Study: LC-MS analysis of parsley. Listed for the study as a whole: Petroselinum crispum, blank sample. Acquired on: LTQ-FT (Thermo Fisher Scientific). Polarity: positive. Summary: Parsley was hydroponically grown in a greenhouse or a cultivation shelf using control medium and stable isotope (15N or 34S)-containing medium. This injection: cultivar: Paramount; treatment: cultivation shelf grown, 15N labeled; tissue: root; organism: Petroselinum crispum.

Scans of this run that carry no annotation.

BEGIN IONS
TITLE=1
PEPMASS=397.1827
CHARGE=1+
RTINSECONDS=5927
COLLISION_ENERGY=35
153.0436 3
227.0803 82
339.2216 2
351.2691 29
369.2836 2
378.6920 37
379.3000 100
END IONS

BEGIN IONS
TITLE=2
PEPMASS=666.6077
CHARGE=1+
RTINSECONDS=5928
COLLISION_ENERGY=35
219.2009 8
234.7677 13
237.1045 8
238.2605 11
295.9795 9
311.1600 10
315.1805 14
375.7255 19
393.2758 14
405.3513 11
441.1825 9
449.2563 8
484.3577 6
508.6899 8
528.2693 31
529.4399 19
536.5531 22
548.4267 7
557.2866 8
589.4119 13
599.0795 13
617.4033 16
622.8946 9
630.3885 15
631.3653 24
639.4177 16
648.0870 44
648.7064 100
649.6255 17
END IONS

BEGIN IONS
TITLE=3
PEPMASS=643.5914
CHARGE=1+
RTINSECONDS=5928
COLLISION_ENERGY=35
223.9330 4
253.2222 6
281.9473 8
303.0498 5
333.0518 4
347.1346 4
356.3096 4
365.1184 4
371.9570 6
377.3036 4
391.3953 6
413.3190 6
422.2654 5
445.7683 9
463.3104 4
475.7802 6
511.4681 5
525.2364 4
537.2786 5
567.4254 7
571.4349 7
582.9512 17
583.6343 5
585.4026 10
593.2764 4
594.3575 5
596.6597 4
607.5096 16
608.3575 4
609.0162 9
621.9814 3
624.7256 17
625.5380 100
626.5301 6
627.5178 5
634.7104 6
END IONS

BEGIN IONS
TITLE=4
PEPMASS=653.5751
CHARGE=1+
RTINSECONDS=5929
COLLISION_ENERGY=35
200.9028 9
205.0742 6
215.1731 7
271.1360 17
272.1756 39
273.0082 16
285.1392 7
327.2877 14
333.2779 14
355.3569 13
369.2967 9
371.3558 4
383.4058 71
389.3881 20
401.1775 23
407.0019 9
415.0490 4
431.4143 4
433.3515 6
435.3622 7
439.3488 5
469.7150 4
475.8964 4
519.4833 7
521.2831 42
541.3224 6
555.9586 4
593.5605 7
599.6919 11
607.3846 5
617.4720 4
621.2655 4
625.4233 7
626.5859 4
635.4951 100
636.1508 9
END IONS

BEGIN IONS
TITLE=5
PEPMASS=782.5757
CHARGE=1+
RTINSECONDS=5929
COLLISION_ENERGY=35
316.2595 16
335.3693 10
417.2513 10
470.3994 13
503.1510 19
511.3248 20
523.6094 13
525.4080 9
526.5042 16
566.6814 16
570.3166 12
587.7083 41
589.7883 19
613.9642 12
622.2994 33
623.1716 8
683.4358 28
684.6422 17
691.6042 19
698.8764 29
701.3663 33
712.7847 38
724.7499 12
739.5259 14
747.5794 10
764.5326 13
765.5245 100
767.4480 40
END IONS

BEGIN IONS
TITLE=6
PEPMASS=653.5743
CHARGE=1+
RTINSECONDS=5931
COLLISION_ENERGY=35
187.1233 5
190.9102 8
201.0840 13
205.0787 9
215.1439 5
247.0603 3
257.2820 3
271.1727 34
272.1061 15
273.0986 18
285.1935 4
322.2822 5
327.3324 5
343.0755 4
345.4283 5
355.2847 4
369.2701 10
371.4064 10
383.3536 78
388.7919 11
401.3809 13
407.4845 4
415.1189 7
434.0698 6
439.4532 6
443.1832 7
517.8748 6
521.2677 23
522.1857 5
566.9594 4
584.6213 3
607.7302 3
617.7054 4
634.8789 9
635.5023 100
636.4156 3
END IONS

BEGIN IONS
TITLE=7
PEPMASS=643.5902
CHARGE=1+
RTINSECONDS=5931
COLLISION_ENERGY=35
197.2155 3
296.2242 4
347.3732 4
353.3484 4
357.2576 6
373.0438 20
388.3004 5
389.1747 4
390.1755 5
403.1767 3
409.4835 6
415.4583 4
423.6526 4
429.0546 4
434.3294 3
459.1605 16
464.2117 6
470.5471 6
506.9859 5
517.1023 4
523.2604 44
528.6968 3
563.3130 4
581.4579 3
583.4046 4
585.5264 4
590.0525 4
592.7383 3
595.4398 3
602.5988 9
608.1611 6
617.4018 4
622.2944 3
625.6691 4
626.6336 44
627.4155 100
END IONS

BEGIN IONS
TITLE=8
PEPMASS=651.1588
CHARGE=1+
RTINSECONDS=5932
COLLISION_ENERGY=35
271.0825 100
403.2705 3
433.1274 8
475.2385 3
519.2040 60
565.1899 7
632.5912 6
633.4843 6
END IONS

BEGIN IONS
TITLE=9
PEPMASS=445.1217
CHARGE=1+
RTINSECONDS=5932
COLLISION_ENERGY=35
135.0698 7
146.0349 18
171.0724 6
173.0342 5
175.0515 8
176.9963 7
191.0871 7
191.9950 20
214.2314 7
215.0988 7
228.8421 5
241.0461 7
248.9621 4
283.0424 7
285.1034 6
315.2880 6
318.7513 7
330.3095 4
339.0726 4
341.1780 13
361.2100 4
370.1593 5
371.4207 10
375.2370 5
376.1250 7
379.3119 6
385.1277 3
395.2821 7
397.1733 18
398.4717 15
427.4427 44
428.9154 100
431.4344 5
END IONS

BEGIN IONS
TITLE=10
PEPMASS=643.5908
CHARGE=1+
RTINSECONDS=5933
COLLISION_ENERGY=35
251.2601 3
270.1821 3
282.9940 4
301.0395 3
309.1434 3
353.3328 4
357.0171 4
373.4127 3
391.8531 4
403.4662 5
419.1531 4
443.5001 6
444.2214 3
459.2869 12
460.3632 5
463.5136 6
481.1993 3
498.8553 3
520.8110 3
523.2325 50
533.6017 4
545.7484 6
550.2112 4
552.4586 7
556.8488 3
559.3394 5
566.3224 6
577.3199 3
598.5800 7
599.9597 4
603.2849 4
605.3402 6
608.1398 10
613.6661 4
626.3915 30
627.2237 100
END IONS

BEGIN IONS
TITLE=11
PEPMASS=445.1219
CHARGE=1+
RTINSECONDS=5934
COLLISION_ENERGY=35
132.8779 4
134.9990 4
145.0175 14
146.9617 6
162.8083 13
178.8748 4
183.0589 5
188.2219 5
192.2097 5
206.9408 4
220.9456 5
257.0339 6
284.1630 8
290.9841 5
305.2405 4
307.2460 10
311.3662 4
313.9803 4
319.3475 7
334.1588 9
340.3892 6
341.0641 6
357.0373 6
362.9481 5
369.2507 6
377.3019 5
399.3803 12
402.3965 5
408.7558 3
415.3005 9
426.4568 35
427.2948 30
429.1296 100
440.7077 6
END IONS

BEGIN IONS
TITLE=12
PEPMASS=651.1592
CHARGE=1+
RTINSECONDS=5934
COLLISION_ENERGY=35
271.0490 100
433.2237 4
475.2306 3
519.1216 64
565.1301 6
632.6810 6
633.5663 3
END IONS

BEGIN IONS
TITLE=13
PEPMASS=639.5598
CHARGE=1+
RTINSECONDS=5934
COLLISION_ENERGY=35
203.0151 3
293.2911 2
318.8159 4
341.2594 5
371.1213 15
373.4257 2
385.3801 3
389.2820 82
393.6597 3
395.0822 3
406.8178 50
417.0695 3
429.2676 4
438.0197 2
457.3738 3
467.1735 3
473.5764 3
509.1925 2
533.1786 4
537.3104 5
544.2913 2
547.5501 6
563.4197 13
567.2591 4
571.2608 4
577.5817 3
579.3619 3
581.5164 28
583.0850 2
590.5861 4
603.4096 10
610.3835 2
611.5093 25
612.1369 5
621.5776 100
622.4583 4
END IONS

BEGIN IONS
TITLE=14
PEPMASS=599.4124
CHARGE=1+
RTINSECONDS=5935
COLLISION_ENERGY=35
183.1382 4
211.1802 6
223.1518 11
229.1934 4
240.0436 4
265.0519 5
290.1365 4
309.3867 9
311.1065 6
329.2476 12
337.4119 7
355.3556 6
364.4274 6
373.4378 6
377.4161 12
389.2146 7
409.3911 5
431.1992 10
439.5298 8
447.4952 5
469.3879 4
481.5762 5
499.5628 8
511.4720 8
522.4002 4
529.8972 5
541.3052 11
550.1347 13
553.2642 7
559.4417 7
561.4141 6
563.0248 12
563.6282 11
567.3364 11
581.4505 100
582.1985 5
END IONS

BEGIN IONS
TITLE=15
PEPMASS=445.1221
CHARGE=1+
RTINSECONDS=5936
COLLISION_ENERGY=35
145.1390 3
146.0361 8
151.1797 4
152.1637 3
177.1275 3
191.1411 11
211.1061 3
213.2327 3
218.1890 4
223.1262 6
233.0066 3
243.0881 5
246.2278 4
257.0533 5
267.1246 4
275.1727 3
285.2297 7
304.7207 7
307.1279 3
317.2061 6
333.0889 4
341.1493 20
351.2894 3
365.2090 4
371.8775 3
381.1259 4
384.6682 5
385.4488 16
389.1776 8
397.3819 5
403.0887 5
413.4278 8
426.5027 16
427.2816 26
428.4918 14
429.1647 100
END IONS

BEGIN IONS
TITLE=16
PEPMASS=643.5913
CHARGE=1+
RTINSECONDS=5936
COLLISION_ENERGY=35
243.2392 3
269.0501 3
271.3339 7
373.3774 2
419.2815 6
438.4110 4
441.2467 5
444.7030 4
455.5001 3
461.3094 4
468.2436 4
469.1501 5
490.5339 4
499.8774 6
508.7087 7
517.5766 6
523.2353 69
542.4254 3
586.7045 4
590.6794 3
594.9983 4
598.3596 3
599.5009 3
600.4797 8
602.6008 7
608.3349 10
609.6115 7
611.1232 4
613.5692 5
626.3774 44
627.2542 100
END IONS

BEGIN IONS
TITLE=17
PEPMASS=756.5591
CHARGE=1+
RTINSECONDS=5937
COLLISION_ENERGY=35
264.0766 9
363.1976 17
393.4491 11
422.3468 14
424.6819 18
426.2692 11
435.8000 10
483.3130 9
500.3763 25
545.3747 12
547.2944 16
556.7308 9
576.6757 10
579.6264 27
588.4507 10
599.7504 15
609.7181 21
625.6631 11
636.8652 10
643.3145 28
658.4615 17
670.5668 10
682.6158 10
687.5872 10
688.4672 12
689.4193 10
692.2774 19
693.9623 10
707.1790 25
712.4896 21
720.7200 12
723.4319 12
724.4909 28
737.8433 61
738.8207 100
747.4062 15
END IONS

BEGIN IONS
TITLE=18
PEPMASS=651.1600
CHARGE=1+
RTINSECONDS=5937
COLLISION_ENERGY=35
271.1651 100
313.1256 3
433.2557 6
475.1458 2
501.0833 2
519.1429 74
565.1960 8
632.9063 10
633.7470 4
END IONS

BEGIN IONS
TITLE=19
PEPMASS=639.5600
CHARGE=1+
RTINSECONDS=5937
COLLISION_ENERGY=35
259.0579 4
345.0310 2
347.4077 3
369.4367 6
371.2803 15
387.1121 9
389.3911 73
406.2602 6
406.9964 49
413.1288 2
417.4092 4
453.3351 3
457.4218 2
513.3293 2
519.3695 2
535.3442 2
545.2684 2
563.2319 5
581.5754 32
582.5752 4
589.4231 4
593.2936 4
603.1605 3
611.3117 15
612.0423 3
620.8746 12
621.4794 100
END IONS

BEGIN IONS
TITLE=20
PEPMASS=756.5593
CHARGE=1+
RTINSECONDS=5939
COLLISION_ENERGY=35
276.3043 18
282.2761 11
287.2831 9
351.2125 22
373.4324 18
387.2996 9
402.2986 12
405.3378 13
443.1973 11
444.0220 10
459.1537 13
467.3463 11
488.8678 10
497.9319 13
501.3616 13
535.9318 16
553.0251 9
554.3623 16
555.7407 17
560.2997 17
609.3773 9
641.3151 14
644.3324 13
649.6458 18
654.1226 15
679.6580 11
685.6108 25
702.6573 11
714.3483 13
719.3320 10
723.5318 23
727.9420 22
736.8632 13
737.6995 55
738.6140 100
740.9719 17
END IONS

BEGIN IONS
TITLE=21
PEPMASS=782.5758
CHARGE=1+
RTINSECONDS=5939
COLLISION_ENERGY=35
414.9318 7
502.5642 23
507.3726 10
558.6083 16
613.6494 13
658.3803 10
669.3037 8
697.5871 8
711.5322 11
712.2504 23
715.1613 16
717.8688 13
731.8300 12
735.3571 8
746.2934 12
753.1310 13
763.9854 32
764.6414 100
END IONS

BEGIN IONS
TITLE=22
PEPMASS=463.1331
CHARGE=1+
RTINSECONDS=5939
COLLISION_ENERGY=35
190.8376 16
193.9510 32
195.2065 29
196.0969 19
207.1505 26
208.0333 81
208.8923 41
210.0296 23
225.0738 25
266.0630 19
278.1196 21
284.2482 36
343.3733 18
346.1141 27
365.2495 14
381.3090 23
387.3621 18
389.1421 29
396.9974 28
401.4646 34
404.4607 14
409.2763 34
420.3079 39
445.5303 100
END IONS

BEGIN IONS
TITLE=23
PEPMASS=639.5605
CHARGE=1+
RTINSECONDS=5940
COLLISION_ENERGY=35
331.2550 3
369.4501 6
371.3701 14
373.3019 4
389.3109 52
406.0525 4
406.8885 25
509.3339 5
533.2840 3
533.9913 4
539.5282 4
541.7472 2
547.4191 9
563.6878 5
580.8033 4
581.5567 21
586.2386 2
593.1788 6
603.4445 9
611.7335 12
621.5381 100
622.6275 6
625.9990 2
END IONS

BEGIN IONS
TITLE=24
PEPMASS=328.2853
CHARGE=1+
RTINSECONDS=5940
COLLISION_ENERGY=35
117.9933 6
130.9162 3
144.9778 3
213.1673 3
214.1701 4
227.0909 4
228.1978 4
249.2601 7
250.2440 5
268.2406 3
282.2717 100
286.2054 9
291.8851 3
300.2759 3
309.2473 25
310.2021 76
END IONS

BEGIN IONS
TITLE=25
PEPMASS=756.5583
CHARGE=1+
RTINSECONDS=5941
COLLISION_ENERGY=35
283.2498 11
312.9973 10
363.3343 10
365.0824 10
422.2585 9
424.9556 16
478.5254 18
483.3540 12
500.4110 14
501.3136 15
503.5326 14
542.2645 9
557.7213 10
566.3388 6
569.2038 11
572.3335 12
582.6446 13
673.3823 11
693.4900 8
695.1811 9
698.0414 8
698.6899 22
700.7093 14
714.7801 20
719.3619 7
724.4456 12
728.6228 14
737.6902 77
738.6104 100
END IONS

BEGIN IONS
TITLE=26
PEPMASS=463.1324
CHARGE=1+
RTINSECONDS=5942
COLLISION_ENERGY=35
169.1084 15
192.0915 12
193.1111 64
193.9950 59
195.1738 17
205.2269 18
206.9634 58
208.1855 43
219.1998 9
220.9975 11
227.2219 12
229.2058 11
244.0768 14
263.2405 14
267.1671 12
281.0953 15
285.1053 27
301.2891 17
312.1821 11
330.3589 18
339.0718 19
343.2402 50
361.0811 24
362.3462 12
366.4198 23
377.2468 17
385.1934 14
387.7099 23
393.9001 14
403.4678 14
419.3762 23
429.2851 17
431.1223 34
434.8551 24
444.3644 100
448.3869 25
END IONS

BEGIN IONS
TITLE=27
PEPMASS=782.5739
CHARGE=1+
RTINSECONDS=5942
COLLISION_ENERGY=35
229.2743 9
379.4688 23
387.3507 19
403.1315 13
426.9528 21
435.3555 14
460.0549 32
492.9236 9
500.2892 11
501.9766 13
520.3922 30
531.4478 37
574.2281 14
585.9503 13
609.2465 16
613.9388 11
624.8219 11
644.1649 16
645.2021 29
680.4560 11
684.8995 14
710.3944 12
711.8340 11
714.9758 19
719.2328 30
723.4846 12
733.4092 12
742.0422 13
751.4581 15
755.8690 14
763.4086 42
764.6945 100
765.8096 61
768.2171 17
END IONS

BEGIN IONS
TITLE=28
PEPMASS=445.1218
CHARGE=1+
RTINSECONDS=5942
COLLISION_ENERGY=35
148.9212 6
177.1945 10
187.1415 5
195.9388 7
207.0967 5
225.8325 8
265.0960 11
281.2492 15
282.9041 7
332.3168 11
342.1338 8
356.3391 7
385.7996 12
387.0850 9
396.1075 10
397.1680 7
400.4896 10
404.2428 8
409.3680 8
413.3989 9
418.5105 15
427.5143 84
428.4319 31
430.1330 100
436.7005 16
END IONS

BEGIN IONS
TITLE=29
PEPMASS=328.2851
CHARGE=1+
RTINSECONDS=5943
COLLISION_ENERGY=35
111.0760 2
117.9822 5
128.9798 3
131.0026 3
155.0791 2
213.1730 4
227.2303 3
228.1002 3
246.1589 2
249.2164 7
250.2340 8
268.3005 6
282.3301 100
286.3487 7
292.3228 5
309.2647 36
310.2572 80
END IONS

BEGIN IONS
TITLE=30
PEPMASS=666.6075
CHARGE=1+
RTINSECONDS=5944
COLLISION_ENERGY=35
279.3441 5
287.3126 5
333.3564 7
389.4520 17
403.3970 4
417.7526 4
425.7126 6
451.2067 7
461.5286 5
465.5016 7
473.3826 5
475.2523 4
477.4905 4
507.3611 4
531.0942 10
539.4977 4
544.5839 6
557.1927 7
565.0790 4
580.1740 6
582.1733 4
582.9929 6
583.8509 7
589.3883 5
595.1247 5
599.3476 6
607.5197 6
609.5555 6
618.6703 4
631.1989 19
631.9456 5
632.8007 5
636.5491 5
648.9565 13
649.6208 100
650.6476 14
END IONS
